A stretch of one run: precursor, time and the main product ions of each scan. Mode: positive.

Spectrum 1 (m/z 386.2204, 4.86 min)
108.000 3
174.982 3
183.031 3
183.072 9
201.074 5
217.071 4
219.091 20
235.085 6
237.100 100
238.103 4
258.077 7
261.113 5
279.122 12
313.039 3

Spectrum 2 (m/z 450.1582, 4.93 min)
115.049 11
143.080 100
144.086 10
173.069 5
177.072 5
187.059 5
200.039 4
201.070 6
237.101 22
261.110 13
304.117 13
333.182 4
437.166 7
447.286 4

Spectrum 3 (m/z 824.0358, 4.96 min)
110.071 18
120.080 56
129.101 25
130.065 17
136.076 22
144.079 13
159.091 30
162.090 20
207.111 100
208.116 15
227.104 11
235.106 47
244.093 9
310.179 19

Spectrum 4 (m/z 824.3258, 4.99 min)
84.080 12
110.068 9
120.079 53
121.084 9
129.101 24
130.064 13
159.089 19
162.090 9
199.106 10
207.113 100
208.114 16
235.105 17
236.110 11
355.194 10

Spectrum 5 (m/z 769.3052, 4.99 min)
110.071 12
120.079 52
129.100 16
130.061 8
132.080 13
136.076 19
159.091 37
170.057 9
173.092 8
187.073 21
207.113 100
208.113 15
235.107 26
310.175 10

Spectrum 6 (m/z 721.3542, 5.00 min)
110.070 14
120.081 71
129.099 20
130.066 17
136.074 25
141.066 13
159.091 22
173.091 12
187.074 13
201.087 15
207.110 100
208.117 20
235.106 23
244.095 11

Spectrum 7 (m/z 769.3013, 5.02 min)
110.068 8
120.080 75
129.100 13
130.065 11
133.062 10
136.077 23
143.083 8
159.091 31
162.093 12
187.071 11
207.112 100
235.106 29
300.154 8
364.162 9

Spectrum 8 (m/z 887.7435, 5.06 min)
110.070 10
120.080 55
121.082 9
129.102 24
136.077 12
159.092 17
162.089 11
207.113 100
208.116 16
227.104 7
235.108 34
310.172 12
315.127 8
451.197 10

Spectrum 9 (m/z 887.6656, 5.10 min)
110.068 9
120.079 35
129.100 11
133.062 7
136.073 13
159.094 9
162.091 9
207.112 100
208.120 8
235.106 23
236.115 7
240.133 9
272.131 8
310.177 7

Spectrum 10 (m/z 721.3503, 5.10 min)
84.083 16
110.070 13
120.080 67
129.103 23
130.061 15
133.059 13
136.074 24
159.092 50
195.087 13
201.079 11
207.112 100
226.117 13
235.107 26
310.175 11

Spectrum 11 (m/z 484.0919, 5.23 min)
91.052 3
128.062 3
129.044 3
129.068 24
141.017 8
158.977 100
159.024 3
159.982 7
160.974 67
196.993 3
238.051 4
275.038 22
276.039 7
277.040 17

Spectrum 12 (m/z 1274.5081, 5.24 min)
129.103 26
159.091 18
202.116 13
226.122 22
230.113 100
231.121 12
354.175 20
358.173 70
373.145 13
462.218 30
469.204 16
575.307 26
761.403 18
874.482 16

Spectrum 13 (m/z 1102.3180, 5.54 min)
120.080 51
129.100 14
130.046 13
136.075 39
147.077 21
216.100 14
248.123 53
270.145 14
311.167 12
398.202 20
416.213 100
417.220 28
440.213 24
702.345 15

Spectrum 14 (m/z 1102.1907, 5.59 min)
120.079 34
129.100 14
136.076 50
147.075 30
169.096 12
230.112 14
248.123 47
270.141 15
379.166 14
398.206 21
416.214 100
417.212 22
440.216 22
702.336 12

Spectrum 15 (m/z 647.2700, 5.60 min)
115.037 7
120.079 7
190.085 7
255.106 9
297.123 6
299.138 100
300.142 17
301.121 7
326.127 8
327.130 19
351.136 6
441.164 11
443.186 8
647.266 27

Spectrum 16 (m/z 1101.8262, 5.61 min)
120.081 33
129.102 22
136.076 35
147.076 24
230.111 15
248.124 62
270.145 13
398.207 23
416.211 100
417.207 19
440.214 26
544.268 13
556.268 13
702.335 17

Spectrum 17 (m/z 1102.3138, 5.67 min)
120.080 27
129.101 17
136.075 45
147.075 26
201.127 13
216.096 13
230.111 19
248.124 55
270.141 22
398.202 29
416.216 100
417.215 19
440.211 18
702.337 14

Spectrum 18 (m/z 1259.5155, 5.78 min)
120.080 18
129.105 11
136.075 17
147.079 11
201.122 10
248.124 46
249.130 11
270.145 16
398.203 13
416.214 100
417.217 10
418.217 12
440.218 23
702.340 10

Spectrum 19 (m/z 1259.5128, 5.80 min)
120.078 12
129.103 23
136.077 18
147.076 22
169.093 13
201.123 11
219.148 13
230.115 14
248.126 27
270.145 23
288.156 20
398.202 20
416.215 100
417.218 22

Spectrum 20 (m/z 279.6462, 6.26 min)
104.107 26
112.991 8
124.999 42
136.930 10
149.009 8
162.949 8
172.952 10
181.028 12
184.072 100
190.962 46
198.965 12
216.978 30
240.102 15
257.107 7

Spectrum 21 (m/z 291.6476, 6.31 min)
104.107 32
112.989 18
124.997 21
131.003 14
136.929 27
149.011 15
180.957 15
184.072 100
190.958 23
192.957 18
198.967 26
216.978 48
228.977 24
240.099 17

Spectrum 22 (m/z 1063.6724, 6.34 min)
104.106 20
184.073 43
185.076 3
502.329 5
520.340 100
521.343 26
522.345 5
526.330 4
534.355 2
542.322 3
544.340 95
545.343 27
546.345 5
1063.673 27

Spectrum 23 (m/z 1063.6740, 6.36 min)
104.106 25
184.073 50
483.249 4
502.330 6
520.340 100
521.344 26
522.346 4
526.328 5
542.322 9
543.326 3
544.339 95
545.344 26
546.346 5
1063.674 16

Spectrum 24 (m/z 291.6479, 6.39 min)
104.106 23
112.991 10
125.003 22
130.998 9
172.957 14
180.964 9
184.074 100
190.963 34
198.965 14
216.978 54
228.979 9
240.101 15
246.987 9
275.003 11

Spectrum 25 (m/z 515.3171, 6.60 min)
86.099 6
104.108 72
146.984 23
184.073 15
216.983 10
240.102 5
313.275 39
334.964 4
449.203 9
459.248 100
460.249 5
467.218 4
478.330 16
479.342 5

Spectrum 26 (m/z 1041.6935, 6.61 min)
104.106 35
184.074 100
459.248 17
485.268 8
496.341 93
497.344 24
518.326 35
519.327 11
522.358 14
544.342 33
545.342 11
546.358 80
547.361 28
1041.689 12

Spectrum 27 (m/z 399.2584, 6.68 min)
98.981 7
125.002 9
163.016 22
184.073 14
216.986 7
283.264 9
313.203 12
319.194 25
320.202 8
331.217 25
337.208 100
338.211 21
355.212 12
397.294 6

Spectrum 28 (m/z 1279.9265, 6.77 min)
104.105 9
184.074 100
185.080 3
186.081 2
504.345 2
522.358 31
523.359 8
544.341 4
545.349 2
721.486 2
758.574 19
759.576 10
760.591 4
1279.922 5

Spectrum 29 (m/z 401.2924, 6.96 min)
124.999 31
163.015 20
184.072 13
198.965 11
313.206 11
319.195 45
320.202 12
331.216 25
332.219 9
337.205 100
338.206 41
339.224 19
341.198 11
355.220 14

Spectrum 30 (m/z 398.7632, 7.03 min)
110.976 4
125.002 6
163.015 18
184.075 12
239.238 7
313.206 11
319.193 34
320.200 7
331.218 17
337.208 100
338.208 21
339.221 7
355.222 5
360.222 5

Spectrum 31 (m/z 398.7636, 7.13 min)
86.096 7
125.000 8
163.016 23
184.074 18
216.978 8
295.193 4
313.208 8
319.196 23
320.198 4
331.220 16
337.206 100
338.206 17
339.220 8
355.214 12

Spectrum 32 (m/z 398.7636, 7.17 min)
125.000 9
163.016 22
181.027 6
184.074 14
216.979 6
313.208 6
319.195 25
320.201 9
331.214 15
332.222 4
337.206 100
338.210 26
339.220 6
355.224 8

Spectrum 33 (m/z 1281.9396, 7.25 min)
104.107 6
184.074 100
185.077 4
198.089 1
506.364 2
524.373 47
525.378 13
526.380 2
538.389 2
758.573 40
759.575 18
760.584 6
761.589 1
1281.942 12

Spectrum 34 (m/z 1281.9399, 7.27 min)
104.106 5
124.998 1
184.074 100
185.078 6
506.362 2
524.374 41
525.377 9
526.384 2
538.385 1
758.573 30
759.577 13
760.580 5
761.588 1
1281.941 9

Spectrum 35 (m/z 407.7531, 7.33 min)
125.000 34
140.984 19
163.017 47
171.032 15
174.988 30
184.073 100
185.011 22
189.002 23
199.031 19
203.026 17
229.036 17
239.054 14
334.182 20
335.174 39

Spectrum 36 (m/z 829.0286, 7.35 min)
133.086 12
146.980 12
177.114 12
184.074 100
307.263 13
309.279 49
310.285 15
349.181 7
393.204 6
478.332 8
481.265 10
502.321 7
525.293 7
649.523 6

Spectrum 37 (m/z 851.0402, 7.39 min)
133.087 20
177.111 11
184.075 18
265.253 8
305.157 9
309.279 100
310.282 29
349.185 10
437.236 9
481.261 11
502.333 14
525.292 10
569.318 12
613.341 8

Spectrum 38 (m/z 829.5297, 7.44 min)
133.086 17
155.070 4
177.111 7
184.073 46
309.279 100
310.283 22
349.184 7
393.211 5
437.238 10
481.265 12
525.292 12
569.319 6
613.339 5
649.520 6

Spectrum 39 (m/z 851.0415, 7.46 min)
133.085 20
177.113 11
184.074 8
261.131 5
309.280 100
310.284 29
349.183 9
375.206 4
393.211 7
437.241 7
478.330 4
481.266 9
525.289 9
569.316 9

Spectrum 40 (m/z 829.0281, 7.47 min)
133.086 19
177.111 7
184.074 31
287.151 3
305.156 4
309.280 100
310.282 24
349.185 6
393.211 6
437.236 10
481.265 11
525.294 12
526.289 5
569.319 7

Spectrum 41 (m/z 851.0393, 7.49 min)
133.086 19
177.112 12
184.075 6
265.259 3
305.156 5
309.278 100
310.281 22
349.188 5
393.211 6
437.235 7
481.265 11
502.330 4
525.286 10
569.310 5

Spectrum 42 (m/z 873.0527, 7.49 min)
89.059 4
133.085 15
177.112 7
184.073 5
305.159 4
309.279 100
310.283 20
331.177 4
349.185 5
393.211 6
437.236 5
481.264 8
525.287 7
569.316 7

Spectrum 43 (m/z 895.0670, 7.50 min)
133.086 18
177.111 6
221.141 5
305.159 4
309.279 100
310.284 23
349.186 5
375.200 3
393.213 6
437.234 7
481.260 7
525.292 9
569.322 6
613.349 4

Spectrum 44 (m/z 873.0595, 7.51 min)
133.086 16
177.112 7
184.074 4
305.156 4
309.280 100
310.281 23
311.287 3
349.183 4
393.209 4
437.241 5
481.265 7
525.292 9
569.315 6
613.346 4

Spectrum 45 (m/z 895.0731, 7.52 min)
133.085 16
177.113 8
265.256 4
305.157 4
309.279 100
310.283 21
349.183 4
375.203 4
393.213 4
437.236 5
481.264 7
525.290 7
569.319 7
613.341 3

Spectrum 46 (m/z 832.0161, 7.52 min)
133.087 12
177.110 4
184.074 24
261.131 4
309.280 100
310.283 22
349.184 5
393.207 5
437.237 7
481.260 7
525.288 7
569.318 5
649.514 6
832.008 41

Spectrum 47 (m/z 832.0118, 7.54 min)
133.086 10
146.983 4
177.114 6
184.074 28
309.282 100
310.286 25
349.185 5
393.213 4
437.238 8
481.266 8
525.293 5
569.319 5
649.520 5
832.020 42

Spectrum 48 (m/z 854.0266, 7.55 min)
133.087 10
177.112 4
184.073 6
265.253 4
305.161 4
309.279 100
310.283 24
311.287 4
349.184 4
437.239 5
481.265 7
525.290 4
569.321 5
854.019 44

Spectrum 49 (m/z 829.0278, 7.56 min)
133.086 11
177.112 7
184.075 13
265.252 3
287.150 3
305.159 4
309.281 100
310.285 24
349.183 4
393.213 3
437.240 4
481.266 7
525.294 7
569.322 3

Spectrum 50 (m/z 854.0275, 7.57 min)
133.086 8
177.113 7
184.074 7
261.129 4
309.280 100
310.283 26
311.289 3
349.186 4
393.213 3
437.237 4
481.264 7
525.289 5
569.322 4
854.018 44

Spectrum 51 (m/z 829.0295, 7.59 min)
89.060 3
133.086 10
177.111 6
184.073 12
265.254 4
305.158 3
309.279 100
310.283 20
311.284 3
349.184 3
393.209 3
437.236 5
481.265 6
525.289 5

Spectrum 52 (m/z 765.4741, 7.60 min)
133.085 5
177.112 2
184.074 100
185.077 17
186.079 8
265.251 2
309.280 66
310.282 16
393.214 3
437.237 5
481.270 4
525.289 2
762.599 2
765.464 21

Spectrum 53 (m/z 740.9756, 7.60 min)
133.086 9
135.115 4
177.112 5
184.073 76
195.124 3
217.105 3
265.256 4
305.160 3
309.280 100
310.284 20
311.282 3
393.212 3
437.242 6
481.265 5

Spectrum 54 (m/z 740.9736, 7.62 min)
89.058 3
133.087 9
177.111 5
184.074 71
221.137 3
265.253 5
305.160 4
309.279 100
310.284 19
349.185 4
393.213 3
437.238 5
481.261 5
601.519 4

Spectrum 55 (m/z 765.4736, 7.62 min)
133.086 6
177.112 3
184.074 100
185.077 17
186.079 10
265.256 2
309.280 64
310.282 11
349.183 2
393.211 2
437.240 2
481.267 3
762.588 2
765.466 16

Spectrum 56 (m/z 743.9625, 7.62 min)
89.059 1
124.999 2
133.085 3
177.114 2
184.073 100
185.078 6
265.253 2
287.146 2
305.160 1
309.280 51
310.283 13
437.234 3
481.265 3
743.959 8

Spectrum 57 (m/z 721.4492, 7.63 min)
89.059 3
111.043 4
133.085 6
135.116 4
177.111 3
184.075 32
185.077 4
261.128 3
309.280 100
310.286 26
361.279 3
437.240 3
481.268 5
721.442 15

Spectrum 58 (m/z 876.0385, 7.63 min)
133.085 10
177.114 5
184.075 23
261.138 4
309.280 100
310.282 28
349.187 5
393.210 5
437.243 6
481.267 5
525.285 5
575.515 4
613.342 4
876.041 22

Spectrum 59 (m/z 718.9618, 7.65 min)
111.044 3
133.085 8
149.129 3
177.113 4
184.074 76
185.073 5
265.250 6
287.145 4
305.157 4
309.279 100
310.283 25
393.214 3
437.241 6
575.510 3

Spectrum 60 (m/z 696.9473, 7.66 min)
133.086 10
135.119 5
137.057 4
165.163 3
177.109 7
184.076 13
243.124 3
265.246 5
287.149 5
309.280 100
310.285 17
331.178 5
393.209 4
437.234 4

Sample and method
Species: Homo sapiens
Instrument: maXis
Material: plasma
Dataset: S aureus infection biomarkers
